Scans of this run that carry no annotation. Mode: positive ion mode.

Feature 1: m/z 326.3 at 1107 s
idx|mass|Abund
1|307.9|100
2|293.9|10
3|289.9|14
4|279.9|76

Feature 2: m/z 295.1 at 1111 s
idx|mass|Abund
1|293.0|34
2|291.9|51
3|290.8|33
4|284.2|27
5|281.9|44
6|278.9|27
7|277.8|73
8|276.8|100
9|274.9|27
10|266.0|31
11|264.9|28
12|252.6|41
13|247.6|39
14|236.8|29
15|224.5|27
16|220.6|29
17|212.5|20
18|208.4|21
19|192.4|17
20|186.6|27
21|157.6|47
22|124.6|21

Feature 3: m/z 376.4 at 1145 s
idx|mass|Abund
1|358.1|20
2|302.0|100
3|293.0|81
4|275.0|12
5|218.8|6
6|208.8|30

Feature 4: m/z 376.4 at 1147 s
idx|mass|Abund
1|358.1|21
2|302.0|100
3|293.0|74
4|292.0|10
5|274.9|9
6|208.8|27
7|208.6|30

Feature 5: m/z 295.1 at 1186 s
idx|mass|Abund
1|293.5|10
2|293.1|15
3|280.6|8
4|278.8|21
5|277.8|52
6|276.9|100
7|275.6|35
8|274.9|20
9|270.9|9
10|261.0|11
11|256.0|8
12|252.8|21
13|238.8|10
14|235.6|11
15|229.1|11
16|223.4|8
17|210.6|12
18|184.6|9
19|165.0|9
20|157.8|15
21|136.8|16
22|120.8|23

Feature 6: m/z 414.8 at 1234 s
idx|mass|Abund
1|414.6|13
2|413.1|100
3|397.1|63
4|395.2|45
5|390.9|10
6|383.9|12
7|383.4|12
8|381.0|24
9|370.8|11
10|369.9|10
11|357.0|15
12|351.1|10
13|345.8|14
14|319.0|11
15|318.9|15
16|294.9|13
17|280.0|10
18|276.5|23
19|263.9|12
20|230.6|14
21|196.4|11
22|118.8|25

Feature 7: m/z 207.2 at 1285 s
idx|mass|Abund
1|206.9|8
2|193.4|11
3|191.4|7
4|187.5|16
5|186.5|36
6|184.5|52
7|176.6|100
8|162.1|20
9|159.1|14
10|151.8|23
11|146.8|35
12|144.8|15
13|138.6|55
14|137.2|64
15|134.5|11
16|122.8|64
17|122.1|21
18|120.9|13
19|116.6|29
20|109.8|63
21|108.8|31
22|107.9|25

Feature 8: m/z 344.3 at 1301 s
idx|mass|Abund
1|330.5|4
2|327.8|7
3|327.1|18
4|327.0|28
5|326.0|100
6|324.2|6
7|317.1|7
8|315.2|5
9|309.1|9
10|308.0|5
11|300.9|5
12|298.8|6
13|298.0|4
14|279.8|7
15|275.9|5
16|259.6|8
17|216.6|4
18|201.5|14
19|200.2|4

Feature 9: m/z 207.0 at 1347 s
idx|mass|Abund
1|207.2|21
2|201.6|20
3|193.6|21
4|193.1|14
5|191.4|100
6|189.8|7
7|180.5|45
8|178.5|37
9|177.6|13
10|176.6|42
11|161.5|16
12|159.6|23
13|148.8|39
14|144.5|11
15|137.8|28
16|137.0|9
17|135.1|25
18|123.8|20
19|109.9|12
20|108.8|26
21|105.9|10
22|105.8|18

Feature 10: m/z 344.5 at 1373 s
idx|mass|Abund
1|330.5|4
2|328.0|7
3|326.0|93
4|325.9|100
5|325.0|11
6|324.9|8
7|316.8|4
8|299.9|5
9|201.5|12
10|173.6|4

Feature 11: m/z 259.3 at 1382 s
idx|mass|Abund
1|257.2|43
2|256.9|15
3|256.2|34
4|254.5|50
5|251.9|53
6|246.4|39
7|244.4|36
8|242.6|29
9|240.6|100
10|239.9|20
11|235.6|32
12|232.4|31
13|222.8|17
14|221.6|65
15|215.9|14
16|211.6|44
17|208.6|40
18|172.6|80
19|168.6|37
20|135.5|20
21|121.8|20
22|110.8|33

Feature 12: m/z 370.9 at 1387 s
idx|mass|Abund
1|370.9|16
2|369.1|62
3|355.0|16
4|353.9|27
5|353.1|29
6|352.1|63
7|352.0|100
8|351.0|29
9|342.1|16
10|339.2|12
11|337.9|15
12|319.6|12
13|310.8|15
14|302.5|12
15|300.1|28
16|247.9|12
17|243.9|19
18|243.0|12
19|238.8|25
20|234.5|12
21|212.4|13
22|180.6|28

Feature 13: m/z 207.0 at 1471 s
idx|mass|Abund
1|204.6|24
2|191.5|69
3|190.4|21
4|189.6|42
5|186.2|21
6|176.8|100
7|175.1|15
8|151.5|50
9|149.2|11
10|137.8|17
11|108.8|76

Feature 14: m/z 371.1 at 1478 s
idx|mass|Abund
1|370.9|15
2|369.0|57
3|355.5|19
4|353.9|15
5|353.0|44
6|351.9|100
7|339.9|21
8|337.1|11
9|310.9|13
10|310.1|12
11|300.9|24
12|300.0|78
13|292.0|11
14|284.8|14
15|274.5|11
16|267.9|14
17|243.8|47
18|241.8|14
19|234.6|19
20|180.8|18
21|128.5|11
22|121.0|13

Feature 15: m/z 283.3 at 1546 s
idx|mass|Abund
1|280.6|16
2|267.0|20
3|264.9|65
4|263.6|32
5|246.9|69
6|238.8|20
7|236.0|21
8|226.8|19
9|224.6|23
10|222.8|15
11|207.8|19
12|206.6|37
13|198.4|16
14|196.5|16
15|176.6|100
16|171.5|40
17|169.0|15
18|166.8|18
19|157.6|17
20|148.6|22
21|134.6|29
22|132.8|49

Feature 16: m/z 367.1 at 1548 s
idx|mass|Abund
1|365.0|42
2|359.8|26
3|354.6|29
4|349.0|65
5|348.1|22
6|346.9|26
7|337.0|19
8|335.9|49
9|334.0|65
10|333.9|100
11|317.9|21
12|300.8|18
13|298.4|19
14|296.9|29
15|295.8|17
16|280.9|84
17|264.9|24
18|250.8|17
19|239.5|22
20|224.8|26
21|220.6|21
22|194.6|65

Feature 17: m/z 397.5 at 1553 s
idx|mass|Abund
1|386.2|9
2|385.0|11
3|381.2|24
4|381.1|28
5|380.2|30
6|379.1|100
7|377.9|13
8|369.0|9
9|366.0|98
10|361.1|11
11|351.0|9
12|328.9|12
13|324.9|11
14|320.8|14
15|320.0|8
16|313.0|13
17|306.6|10
18|286.8|11
19|241.5|9
20|238.9|8
21|198.4|11
22|185.2|7

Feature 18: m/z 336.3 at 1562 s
idx|mass|Abund
1|334.1|28
2|320.4|24
3|319.1|86
4|318.2|23
5|317.0|31
6|315.9|18
7|314.6|14
8|310.5|11
9|288.9|11
10|274.9|15
11|268.4|11
12|265.1|15
13|250.5|15
14|228.5|12
15|210.6|12
16|193.6|82
17|193.5|100
18|180.8|53
19|178.8|30
20|164.6|44
21|163.5|26
22|147.6|12

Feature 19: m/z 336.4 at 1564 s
idx|mass|Abund
1|334.1|24
2|333.1|5
3|331.9|5
4|321.8|4
5|319.1|13
6|318.0|6
7|317.1|6
8|316.8|8
9|316.0|8
10|277.0|6
11|273.8|5
12|250.4|4
13|249.2|9
14|193.5|100
15|192.5|12
16|180.6|18
17|178.8|9
18|165.8|4
19|164.6|17
20|151.5|5

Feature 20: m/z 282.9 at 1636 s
idx|mass|Abund
1|280.8|60
2|280.4|83
3|279.0|40
4|276.0|40
5|267.8|44
6|265.0|69
7|263.8|65
8|262.8|87
9|262.2|38
10|255.4|42
11|247.1|38
12|225.0|39
13|222.0|71
14|206.4|50
15|194.8|82
16|183.6|46
17|176.6|74
18|136.9|40
19|134.5|56
20|132.8|100
21|131.5|45
22|124.9|45

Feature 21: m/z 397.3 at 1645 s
idx|mass|Abund
1|397.4|57
2|390.0|10
3|379.2|100
4|377.9|12
5|377.0|20
6|374.5|6
7|365.9|59
8|365.0|25
9|363.9|50
10|362.5|8
11|361.1|16
12|349.9|7
13|347.8|7
14|321.0|6
15|311.8|6
16|310.8|13
17|305.0|8
18|276.6|7
19|213.6|6
20|208.9|7
21|196.8|6
22|139.6|7

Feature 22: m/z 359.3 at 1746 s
idx|mass|Abund
1|359.2|9
2|347.4|10
3|340.1|21
4|339.9|26
5|338.4|10
6|316.9|11
7|314.6|9
8|302.9|9
9|301.1|11
10|292.5|7
11|282.8|40
12|273.5|12
13|259.8|8
14|232.6|8
15|225.8|63
16|207.6|100
17|206.6|10
18|201.8|11
19|172.5|28
20|171.0|10
21|164.8|7
22|127.6|8

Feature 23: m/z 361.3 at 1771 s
idx|mass|Abund
1|361.1|11
2|359.5|6
3|359.0|8
4|358.0|17
5|357.0|14
6|356.2|9
7|356.1|7
8|343.8|5
9|343.1|6
10|341.0|8
11|332.5|7
12|301.8|5
13|290.0|5
14|282.9|20
15|248.8|100
16|247.8|17
17|226.6|4
18|224.5|7
19|208.6|8
20|207.6|4
21|206.6|4
22|201.5|8

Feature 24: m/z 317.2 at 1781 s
idx|mass|Abund
1|315.0|95
2|300.1|22
3|298.9|81
4|297.9|76
5|296.9|100
6|288.2|20
7|286.4|25
8|274.8|21
9|272.0|21
10|259.6|28
11|238.6|68
12|219.6|25
13|215.6|22
14|214.5|24
15|204.8|34
16|185.1|33
17|180.9|35
18|178.4|26
19|173.5|23
20|166.6|20
21|158.4|23
22|148.6|25

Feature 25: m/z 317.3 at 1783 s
idx|mass|Abund
1|315.0|98
2|309.5|29
3|299.9|32
4|298.9|24
5|297.9|100
6|296.9|64
7|295.4|17
8|286.1|18
9|281.2|21
10|258.9|21
11|255.8|25
12|248.6|20
13|243.5|27
14|238.9|56
15|228.9|24
16|216.1|33
17|204.5|22
18|197.8|19
19|180.2|25
20|174.5|35
21|162.9|18
22|101.9|26

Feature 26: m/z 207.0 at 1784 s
idx|mass|Abund
1|204.6|55
2|204.5|67
3|191.4|100
4|178.8|29
5|177.8|36
6|176.6|85
7|175.4|46
8|162.6|25
9|161.8|27
10|160.6|39
11|150.8|29
12|149.6|59
13|137.5|45
14|136.4|94
15|123.8|46
16|122.8|31
17|108.9|49

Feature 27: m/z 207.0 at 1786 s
idx|mass|Abund
1|204.6|44
2|203.9|28
3|201.9|11
4|193.4|6
5|188.6|53
6|186.5|29
7|176.8|65
8|175.1|28
9|164.5|27
10|161.6|30
11|149.9|100
12|136.8|33
13|122.8|17
14|108.8|30
15|107.4|20
16|105.8|31

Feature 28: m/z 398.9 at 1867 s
idx|mass|Abund
1|399.2|6
2|397.2|100
3|382.9|6
4|382.2|5
5|381.1|40
6|380.1|16
7|379.1|52
8|367.0|7
9|365.9|24
10|364.1|5
11|329.1|23
12|298.9|41
13|206.6|4
14|198.6|9
15|198.5|10
16|197.1|4
17|146.5|6

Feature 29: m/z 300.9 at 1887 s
idx|mass|Abund
1|299.1|28
2|283.9|22
3|282.9|48
4|281.9|100
5|280.9|89
6|279.9|5
7|264.8|6
8|263.9|15
9|263.8|21
10|261.4|6
11|244.8|20
12|242.6|8
13|240.2|9
14|231.5|7
15|228.5|7
16|214.6|6
17|198.6|10
18|197.5|11
19|170.5|9
20|168.6|6
21|166.4|6
22|122.8|7

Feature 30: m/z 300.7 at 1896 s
idx|mass|Abund
1|299.1|10
2|283.9|16
3|282.9|44
4|281.9|100
5|280.9|65
6|265.8|6
7|263.8|19
8|255.9|5
9|244.8|12
10|242.8|7
11|240.0|4
12|226.8|10
13|224.6|4
14|210.5|5
15|198.6|4
16|170.4|6
17|158.5|5

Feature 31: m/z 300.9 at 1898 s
idx|mass|Abund
1|300.8|7
2|298.9|34
3|297.6|4
4|284.5|5
5|284.0|12
6|282.9|51
7|281.8|100
8|280.9|74
9|270.4|5
10|264.1|8
11|264.0|16
12|244.6|10
13|243.6|5
14|237.4|4
15|211.6|7
16|206.6|4
17|198.6|8
18|158.6|6
19|156.6|7
20|140.8|4

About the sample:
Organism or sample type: Streptomyces coelicolor
Acquired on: 6310 Ion Trap LC/MS
Preparation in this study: Culture extracts from 2 L or 6 day cultures, fractions analysed on 6310 Ion Trap LC/MS, positive mode.
Fraction: beta
Strain: M1152/R10
Method: positive mode, ion trap LC/MS
Medium: SPM
Study: M1152/R10 alpha, beta, gamma 20170912
Tags: streptomyces coelicolor
